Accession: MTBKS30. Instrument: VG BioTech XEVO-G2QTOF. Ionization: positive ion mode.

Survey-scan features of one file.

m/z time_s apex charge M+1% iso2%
171.989 142 1.9e2 - - -
129.018 142 3.1e2 - - -
171.994 142 2.9e2 - - -
182.962 142 1.3e2 - - -
182.079 142 1.3e2 - - -
142.089 142 1.1e2 - - -
147.027 142 1.3e2 - - -
308.087 142 1.5e2 - - -
227.104 143 3.4e2 - - -
141.959 143 3.3e2 - - -
160.096 143 1.5e2 - - -
181.048 143 2.1e2 - - -
373.120 144 2.8e2 - - -
157.049 144 2.6e2 - - -
175.059 144 2.5e2 - - -
131.070 144 2.2e2 - - -
199.986 144 1.2e2 - - -
338.187 145 2.4e2 - - -
154.989 145 1.7e2 - - -
141.955 145 2.8e2 - - -
184.095 145 2.2e2 - - -
147.041 145 1.3e2 - - -
157.134 145 2.6e2 - - -
234.109 145 1.9e2 - - -
258.074 145 1.6e2 - - -
159.960 145 1.4e2 - - -
234.118 146 3.1e2 - - -
250.127 146 2.4e2 - - -
130.969 146 3.3e2 - - -
249.124 146 2.3e2 - - -
111.023 146 1.5e2 - - -
89.507 146 1.2e2 - - -
147.046 147 2.1e2 - - -
356.109 147 1.4e2 - - -
115.036 147 1.2e2 - - -
102.033 147 1.1e2 - - -
193.069 147 3.0e2 - - -
709.192 147 3.0e2 - - -
163.043 147 3.0e2 - - -
155.033 147 2.7e2 - - -
153.054 147 2.2e2 - - -
158.004 147 1.5e2 - - -
374.113 147 1.4e2 - - -
449.218 147 1.2e2 - - -
517.151 147 2.9e2 - - -
355.116 147 1.9e2 - - -
253.151 147 1.8e2 - - -
250.133 147 1.5e2 - - -
411.071 147 1.4e2 - - -
283.165 147 1.2e2 - - -
157.014 147 1.1e2 - - -
327.110 147 1.1e2 - - -
139.037 148 1.8e2 - - -
157.045 148 1.6e2 - - -
140.075 148 1.5e2 - - -
390.134 148 1.1e2 - - -
516.232 148 1.6e2 - - -
186.962 148 1.3e2 - - -
373.106 148 2.8e2 - - -
111.018 148 2.7e2 - - -
517.164 148 1.9e2 - - -
175.063 148 1.2e2 - - -
111.043 148 1.2e2 - - -
107.052 148 1.7e2 - - -
605.236 149 3.5e2 - - -
371.092 149 2.3e2 - - -
727.201 149 1.5e2 - - -
169.971 149 2.7e2 - - -
107.048 149 2.1e2 - - -
112.075 149 1.2e2 - - -
709.184 149 3.5e2 - - -
484.205 149 1.7e2 - - -
321.144 149 1.5e2 - - -
171.990 150 1.8e2 - - -
184.987 150 1.4e2 - - -
236.146 150 2.1e2 - - -
147.042 150 3.2e2 - - -
129.018 150 1.6e2 - - -
955.359 150 1.4e2 - - -
646.263 151 2.0e2 - - -
229.155 151 1.4e2 - - -
319.083 151 1.2e2 - - -
141.961 151 2.6e2 - - -
202.944 151 1.4e2 - - -
112.016 151 1.3e2 - - -
954.316 152 1.6e2 - - -
954.345 152 2.8e2 - - -
113.963 152 1.6e2 - - -
166.085 152 1.2e2 - - -
156.966 152 1.6e2 - - -
954.371 152 1.5e2 - - -
179.038 152 1.3e2 - - -
110.021 152 2.4e2 - - -
137.060 152 2.1e2 - - -
163.034 154 1.7e2 - - -
169.973 154 3.0e2 - - -
339.051 154 2.1e2 - - -
646.236 154 1.7e2 - - -
135.101 155 4.0e2 - - -
202.948 155 2.3e2 - - -
